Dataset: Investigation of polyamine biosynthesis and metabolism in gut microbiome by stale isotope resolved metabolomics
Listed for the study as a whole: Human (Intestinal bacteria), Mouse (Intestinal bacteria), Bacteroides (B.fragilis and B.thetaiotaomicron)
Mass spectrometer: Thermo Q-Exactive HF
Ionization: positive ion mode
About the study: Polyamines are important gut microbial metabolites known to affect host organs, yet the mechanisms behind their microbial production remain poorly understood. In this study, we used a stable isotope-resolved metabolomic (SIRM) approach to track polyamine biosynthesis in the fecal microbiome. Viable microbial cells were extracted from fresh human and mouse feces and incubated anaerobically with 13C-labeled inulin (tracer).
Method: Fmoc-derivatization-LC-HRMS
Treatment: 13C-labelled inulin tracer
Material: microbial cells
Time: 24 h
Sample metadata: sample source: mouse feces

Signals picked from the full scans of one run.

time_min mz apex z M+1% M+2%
16.67 130.1652 3.9e6 - - -
16.67 79.0184 8.4e5 - - -
16.68 125.9861 9.3e5 - - -
16.68 102.1280 5.3e6 - - -
16.69 114.0915 2.6e6 - - -
16.69 113.9638 1.2e6 - - -
16.69 130.1641 5.1e6 - - -
16.71 149.9772 8.0e5 - - -
16.71 89.0601 3.5e6 - - -
16.71 136.0213 2.0e6 - - -
16.71 211.9838 1.2e6 - - -
16.71 224.1276 1.1e6 - - -
16.71 234.9998 8.9e5 - - -
16.72 140.9509 1.1e6 - - -
16.73 89.0603 3.3e6 - - -
16.73 81.0704 2.0e6 - - -
16.73 130.1222 1.2e6 - - -
16.73 90.5263 9.8e5 - - -
16.74 139.1116 1.4e6 - - -
16.75 130.1990 1.8e6 - - -
16.75 130.1180 1.4e6 - - -
16.75 118.0652 1.0e6 - - -
16.75 280.1619 7.1e5 - - -
16.76 101.0600 4.9e6 - - -
16.76 91.0394 1.5e6 - - -
16.76 100.5102 1.4e6 - - -
16.77 99.5125 3.1e6 - - -
16.78 158.0026 3.5e6 - - -
16.79 102.1280 4.9e6 - - -
16.79 114.0915 2.6e6 - - -
16.79 81.0704 2.0e6 - - -
16.80 85.0653 8.8e5 - - -
16.81 79.0548 1.6e6 - - -
16.82 101.0600 4.7e6 - - -
16.83 101.0600 4.0e6 - - -
16.83 295.2870 1.6e6 1 20 36
16.84 88.0761 6.5e5 - - -
16.84 101.0600 4.7e6 - - -
16.84 102.1281 4.5e6 - - -
16.85 130.1216 1.1e6 - - -
16.85 80.0500 1.4e6 - - -
16.86 89.0601 3.5e6 - - -
16.86 130.1986 1.6e6 - - -
16.87 99.5125 1.9e6 - - -
16.87 130.1478 6.6e5 - - -
16.88 130.1189 1.5e6 - - -
16.88 101.0600 4.9e6 - - -
16.88 89.0601 3.4e6 - - -
16.89 130.1545 4.3e6 - - -
16.89 120.0237 2.2e6 - - -
16.91 102.1280 4.4e6 - - -
16.92 130.1641 3.3e6 - - -
16.92 115.1118 1.1e6 - - -
16.92 89.0601 3.4e6 - - -
16.92 104.0497 2.8e6 - - -
16.92 205.0856 1.7e6 - - -
16.92 91.0393 1.5e6 - - -
16.92 130.1217 7.1e5 - - -
16.93 102.1280 4.6e6 - - -
16.93 130.1988 1.2e6 - - -
16.94 116.0527 1.7e6 - - -
16.94 79.0548 1.5e6 - - -
16.94 214.0892 1.4e6 - - -
16.96 131.1560 1.7e6 - - -
16.96 120.0236 2.5e6 1 10 4
16.97 143.0393 2.6e6 - - -
16.98 114.0914 2.6e6 - - -
16.99 391.2834 9.9e5 - - -
17.00 89.0601 3.5e6 - - -
17.00 279.1586 3.5e6 - - -
17.01 102.1280 4.7e6 - - -
17.01 88.1125 3.3e6 - - -
17.01 148.0183 6.1e5 - - -
17.03 116.0527 1.7e6 - - -
17.03 130.1192 1.1e6 - - -
17.04 79.0548 1.7e6 - - -
17.05 91.0393 1.6e6 - - -
17.05 95.0858 6.0e5 - - -
17.06 89.0601 3.6e6 - - -
17.06 80.0500 1.2e6 - - -
17.06 108.0526 8.8e5 - - -
17.07 130.0081 2.1e6 - - -
17.07 101.0964 1.6e6 - - -
17.07 130.1988 1.1e6 - - -
17.07 130.1180 9.2e5 - - -
17.08 88.1125 2.9e6 - - -
17.08 176.0132 7.7e5 - - -
17.08 116.1071 6.9e5 - - -
17.08 80.0500 1.2e6 - - -
17.08 161.0498 7.7e5 - - -
17.09 120.0236 2.6e6 1 7 -
17.09 130.1190 9.9e5 1 6 -
17.09 104.0497 2.8e6 - - -
17.09 101.0963 1.6e6 - - -
17.10 153.1271 2.7e6 - - -
17.11 114.0914 2.3e6 - - -
17.12 130.1992 1.0e6 - - -
17.12 102.0132 1.5e6 - - -
17.13 88.1125 2.6e6 - - -
17.13 91.0393 1.6e6 - - -
17.14 89.0601 3.7e6 - - -
17.14 130.1640 2.3e6 - - -
17.14 81.0704 2.1e6 - - -
17.14 80.0500 1.2e6 - - -
17.16 91.0393 1.7e6 1 3 -
17.16 101.0963 1.5e6 1 9 -
17.16 114.0914 2.3e6 - - -
17.16 79.0548 1.5e6 - - -
17.17 88.1125 2.5e6 - - -
17.17 102.1280 3.9e6 - - -
17.17 130.1195 9.3e5 - - -
17.19 101.0963 1.4e6 - - -
17.20 89.0601 3.5e6 - - -
17.20 120.0236 2.4e6 1 7 -
17.20 130.1988 8.8e5 - - -
17.21 130.1640 2.0e6 - - -
17.21 102.1279 3.6e6 - - -
17.21 114.0914 2.5e6 - - -
17.21 153.1271 2.3e6 - - -
17.21 143.0393 1.8e6 - - -
17.21 130.1227 9.3e5 - - -
17.23 99.5125 6.6e5 - - -
17.24 81.0704 2.1e6 - - -
17.24 116.0527 1.5e6 - - -
17.24 136.0213 1.9e6 - - -
17.24 80.0500 1.2e6 - - -
17.24 102.0916 8.8e5 - - -
17.25 130.1183 8.7e5 1 11 -
17.26 130.1637 1.9e6 - - -
17.26 80.0500 1.1e6 - - -
17.27 130.1998 7.5e5 - - -
17.27 89.0601 3.6e6 - - -
17.27 116.0527 1.7e6 - - -
17.27 101.0963 1.6e6 - - -
17.27 115.1118 1.1e6 - - -
17.28 102.1280 3.5e6 - - -
17.28 179.0852 6.6e5 - - -
17.29 89.0601 4.0e6 - - -
17.29 104.0497 3.1e6 - - -
17.29 116.0527 1.8e6 - - -
17.30 98.5123 2.7e6 - - -
17.31 80.0500 1.1e6 - - -
17.33 91.0394 1.6e6 - - -
17.33 130.1987 7.5e5 1 10 -
17.35 120.0236 2.2e6 - - -
17.35 136.0213 1.8e6 - - -
17.35 114.0915 2.3e6 - - -
17.35 115.1118 1.1e6 - - -
17.36 130.1183 6.5e5 - - -
17.36 130.1641 2.3e6 - - -
17.36 131.1560 1.1e6 - - -
17.37 81.0704 1.9e6 - - -
17.37 79.0548 1.6e6 - - -
17.37 115.1118 1.0e6 - - -
17.38 98.5123 4.0e6 - - -
17.38 91.0393 1.6e6 - - -
17.38 130.1192 6.9e5 - - -
17.39 113.9638 4.0e6 - - -
17.39 80.0500 1.1e6 - - -
17.39 136.0213 1.8e6 - - -
17.40 88.1126 1.8e6 - - -
17.40 114.0914 2.2e6 - - -
17.40 79.0548 1.7e6 - - -
17.40 116.0527 1.7e6 1 2 -
17.41 130.1989 6.8e5 - - -
17.42 102.1280 3.0e6 - - -
17.43 89.0601 3.5e6 - - -
17.43 101.0963 1.5e6 - - -
17.44 108.0526 9.1e5 - - -
17.44 114.0914 2.2e6 - - -
17.44 81.0704 2.0e6 - - -
17.44 91.0393 1.6e6 1 6 -
17.45 130.1186 7.0e5 - - -
17.45 98.5123 4.3e6 - - -
17.45 136.0213 1.8e6 - - -
17.45 120.0236 1.7e6 - - -
17.45 116.0527 1.6e6 - - -
17.46 131.1560 1.1e6 - - -
17.46 85.0652 8.6e5 - - -
17.47 91.0394 1.8e6 - - -
17.47 116.0527 1.6e6 - - -
17.48 120.0236 1.9e6 - - -
17.48 101.0963 1.4e6 - - -
17.48 88.1126 1.8e6 - - -
17.48 80.0500 1.0e6 - - -
17.48 130.1988 7.3e5 - - -
17.49 115.1118 1.1e6 - - -
17.49 104.0497 3.8e6 - - -
17.49 79.0548 1.7e6 - - -
17.50 89.0601 3.7e6 - - -
17.50 102.1280 2.8e6 - - -
17.51 98.5123 5.1e6 - - -
17.51 130.1544 2.2e6 - - -
17.51 130.1187 6.7e5 1 11 -
17.52 171.1489 2.4e6 - - -
17.52 136.0213 1.7e6 - - -
17.53 153.1271 2.7e6 - - -
17.53 91.0393 1.6e6 - - -
17.53 104.0497 4.0e6 - - -
17.54 79.0548 1.6e6 - - -
17.55 130.1543 2.1e6 - - -
17.55 116.0527 1.7e6 - - -
17.55 136.0214 1.6e6 - - -
17.55 85.0653 8.5e5 1 5 -
17.56 98.5123 4.8e6 - - -
17.56 102.1280 2.8e6 - - -
17.56 114.0915 2.1e6 - - -
17.56 130.1993 7.2e5 - - -
17.56 130.1545 2.0e6 - - -
17.56 101.0964 1.6e6 - - -
17.57 89.0601 4.0e6 - - -
17.57 87.0809 9.2e5 - - -
17.57 91.0394 1.7e6 - - -
17.58 130.1186 6.8e5 - - -
17.59 79.0548 1.6e6 - - -
17.60 89.0601 3.8e6 - - -
17.60 102.1280 2.7e6 - - -
17.60 136.0214 1.8e6 - - -
17.60 130.1988 6.8e5 1 6 -
17.61 81.0704 1.8e6 - - -
17.62 80.0500 1.1e6 - - -
17.62 115.1119 1.0e6 - - -
17.63 130.1542 2.0e6 - - -
17.63 130.9662 1.7e6 - - -
17.63 136.0214 1.7e6 - - -
17.63 101.0964 1.5e6 - - -
17.63 108.0527 9.1e5 - - -
17.63 104.0497 4.1e6 - - -
17.63 130.1186 6.1e5 - - -
17.64 85.0653 8.3e5 - - -
17.64 101.0964 1.5e6 - - -
17.65 79.0548 1.5e6 - - -
17.65 106.9922 7.6e5 - - -
17.65 89.0602 3.7e6 - - -
17.67 130.9662 1.8e6 - - -
17.67 120.0237 1.6e6 - - -
17.67 130.1228 8.9e5 1 8 -
17.67 131.1560 9.7e5 - - -
17.68 141.9585 2.2e6 - - -
17.68 130.1989 6.2e5 - - -
17.68 89.0602 4.2e6 - - -
17.69 79.0548 1.6e6 - - -
17.69 101.0964 1.6e6 - - -
17.69 85.0653 9.2e5 1 9 -
17.70 114.0915 2.2e6 - - -
17.71 89.0601 3.9e6 - - -
17.71 116.0527 1.8e6 - - -
17.72 102.1280 2.7e6 - - -
17.72 159.9689 1.2e6 - - -
17.72 115.1118 1.1e6 - - -
17.72 108.0526 8.9e5 - - -
17.72 130.1191 6.3e5 - - -
17.73 130.9662 1.9e6 - - -
17.73 129.1274 8.0e5 - - -
17.73 102.0132 7.9e5 - - -
17.73 139.1115 1.3e6 - - -
17.73 80.0500 1.1e6 - - -
17.75 136.0213 1.8e6 - - -
17.75 131.9739 1.0e6 - - -
17.75 179.0852 6.1e5 - - -
17.76 89.0601 4.1e6 - - -
17.76 81.0704 2.0e6 - - -
17.76 79.0548 2.0e6 - - -
17.76 91.0394 1.9e6 - - -
17.76 97.1015 7.5e5 - - -
17.77 250.9720 1.0e6 1 7 -
17.78 158.9611 2.9e6 - - -
17.78 120.0236 1.7e6 - - -
17.79 89.0601 3.8e6 - - -
17.79 128.9508 3.1e6 - - -
17.79 114.0915 2.3e6 - - -
17.80 148.9768 9.4e5 - - -
17.80 176.9716 6.1e5 - - -
17.81 141.9584 2.8e6 - - -
17.81 120.0237 1.8e6 - - -
17.81 139.1115 1.2e6 - - -
17.81 143.0393 9.9e5 - - -
17.82 130.1226 8.3e5 - - -
17.82 102.0133 7.7e5 - - -
17.82 130.1987 6.2e5 - - -
17.84 130.1540 1.7e6 - - -
17.84 115.1118 1.0e6 - - -
17.87 114.0915 2.2e6 - - -
17.87 91.0394 1.7e6 - - -
17.87 130.1188 6.3e5 1 7 -
17.88 102.1280 2.6e6 - - -
17.88 115.1119 1.1e6 - - -
17.89 114.0915 2.1e6 - - -
17.89 130.1541 1.9e6 - - -
17.89 88.1125 1.7e6 1 7 -
17.90 108.0527 8.8e5 - - -
17.91 104.0497 4.8e6 - - -
17.91 79.0548 1.8e6 - - -
17.91 89.0601 3.9e6 - - -
17.91 116.0527 1.8e6 - - -
17.91 159.0649 7.9e5 - - -
17.92 91.0394 1.8e6 - - -
17.92 87.0809 8.2e5 - - -
17.92 114.0915 2.2e6 - - -
17.92 120.0237 1.6e6 - - -
17.95 116.0527 1.7e6 - - -
17.95 130.1544 1.9e6 - - -
17.96 131.1565 7.2e5 - - -
17.96 81.0704 2.1e6 - - -
17.96 136.0213 1.7e6 - - -
17.97 80.0500 1.0e6 - - -
18.00 104.0497 4.3e6 - - -
18.00 79.0548 1.7e6 - - -
18.00 114.0915 2.3e6 - - -
18.00 139.1115 1.2e6 - - -
18.01 89.0601 4.0e6 - - -
18.01 95.0859 6.1e5 - - -
18.02 85.0653 9.0e5 - - -
18.03 102.1280 2.4e6 - - -
18.03 80.0500 1.0e6 - - -
18.03 108.0527 9.5e5 - - -
18.03 104.0498 2.7e6 - - -
18.03 130.9662 1.9e6 1 4 -
18.03 116.0527 1.8e6 1 3 -
18.03 130.1543 1.6e6 - - -
18.03 115.1118 1.1e6 - - -
18.05 104.0497 4.7e6 - - -
18.05 89.0601 3.8e6 - - -
18.05 101.0964 1.6e6 - - -
18.05 87.0809 9.0e5 - - -
18.07 130.9662 1.9e6 - - -
18.07 120.0236 1.5e6 - - -
18.07 130.1227 8.8e5 - - -
18.07 102.0133 7.2e5 - - -
18.07 102.1280 2.4e6 - - -
18.07 88.1125 1.7e6 - - -
18.08 158.9611 2.9e6 - - -
18.08 141.9584 2.2e6 - - -
18.08 136.0213 1.8e6 - - -
18.09 91.0394 1.8e6 - - -
18.10 89.0601 3.9e6 - - -
18.11 135.1166 1.3e6 - - -
18.11 106.9921 8.1e5 - - -
18.11 130.1546 1.6e6 - - -
18.12 130.0080 1.3e6 1 3 -
18.12 98.5123 4.3e6 - - -
18.12 79.0548 1.7e6 - - -
18.12 101.0964 1.5e6 - - -
18.13 89.0601 4.2e6 - - -
18.13 88.1126 1.4e6 - - -
18.15 80.0500 9.2e5 - - -
18.16 98.5123 4.7e6 - - -
18.16 114.0915 2.3e6 - - -
18.16 130.9662 1.9e6 - - -
18.16 108.0527 9.6e5 - - -
18.17 131.1560 7.8e5 - - -
18.20 98.5123 4.3e6 - - -
18.20 115.1118 1.1e6 - - -
18.22 104.0497 4.8e6 - - -
18.22 89.0601 4.1e6 - - -
18.22 91.0394 1.9e6 - - -
18.22 116.0527 1.9e6 1 2 5
18.22 101.0963 1.5e6 - - -
18.24 81.0704 2.1e6 - - -
18.24 115.1118 1.1e6 - - -
18.25 98.5123 4.0e6 - - -
18.25 130.1544 1.8e6 - - -
18.27 114.0914 2.1e6 - - -
18.27 79.0548 1.7e6 - - -
18.27 130.1227 8.2e5 - - -
18.27 102.0132 7.3e5 - - -
18.28 89.0601 3.8e6 - - -
18.28 102.1280 2.3e6 - - -
18.29 114.0914 2.3e6 - - -
18.29 101.0963 1.7e6 - - -
18.29 88.1125 1.5e6 - - -
18.29 102.0916 7.6e5 - - -
18.29 136.0213 1.8e6 - - -
18.30 81.0704 2.0e6 - - -
18.30 91.0393 1.8e6 - - -
18.32 113.9638 4.5e6 - - -
18.32 81.0704 2.0e6 - - -
18.33 89.0601 4.1e6 - - -
18.33 81.0704 2.1e6 - - -
18.33 85.0653 9.5e5 - - -
18.34 108.0526 9.6e5 - - -
18.35 113.9638 4.4e6 - - -
18.35 98.5123 3.8e6 - - -
18.35 102.1280 2.4e6 - - -
18.35 120.0236 1.4e6 - - -
18.36 102.1280 2.3e6 - - -
18.36 79.0548 1.7e6 - - -
18.37 113.9638 4.1e6 - - -
18.37 80.0500 9.9e5 - - -
18.37 115.1118 1.2e6 - - -
18.38 130.1542 1.7e6 - - -
18.38 130.1545 1.4e6 - - -
18.40 104.0497 4.7e6 - - -
18.40 79.0548 1.7e6 - - -
18.40 83.0860 8.4e5 - - -
18.40 106.9921 7.5e5 - - -
18.41 101.0964 1.5e6 - - -
18.41 141.9584 1.4e6 1 3 -
18.42 120.0236 1.6e6 - - -
18.42 130.9662 1.5e6 - - -
